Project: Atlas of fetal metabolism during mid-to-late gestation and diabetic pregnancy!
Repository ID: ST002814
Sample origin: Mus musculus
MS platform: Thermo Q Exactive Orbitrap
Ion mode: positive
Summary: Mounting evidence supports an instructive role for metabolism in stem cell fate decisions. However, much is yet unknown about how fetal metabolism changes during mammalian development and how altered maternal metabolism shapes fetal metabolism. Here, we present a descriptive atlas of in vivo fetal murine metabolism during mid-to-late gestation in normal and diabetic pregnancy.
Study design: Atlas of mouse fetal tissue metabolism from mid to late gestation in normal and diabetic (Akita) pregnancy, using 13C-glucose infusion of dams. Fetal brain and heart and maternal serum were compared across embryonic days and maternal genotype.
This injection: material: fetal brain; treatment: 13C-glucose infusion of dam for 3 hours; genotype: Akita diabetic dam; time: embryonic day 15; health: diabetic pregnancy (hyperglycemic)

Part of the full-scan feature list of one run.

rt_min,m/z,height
27.13,193.1426,4.1e3
27.19,212.1298,3.9e4
27.19,198.1481,4.2e3
27.25,171.1196,7.6e3
27.25,215.1565,5.0e3
27.25,184.0725,4.0e3
27.25,240.1218,3.9e3
27.31,265.1649,6.0e3
27.31,104.0424,4.7e3
27.31,201.1476,4.6e3
27.31,210.0273,4.3e3
27.31,137.0244,3.4e3
27.36,241.1434,4.3e3
27.42,212.1746,4.3e4
27.42,139.0860,4.2e3
27.42,422.1822,4.1e3
27.42,462.1439,3.9e3
27.48,262.9421,4.3e3
27.53,210.0712,4.1e3
27.53,196.0121,4.0e3
27.59,171.1196,7.4e3
27.65,211.0958,4.4e3
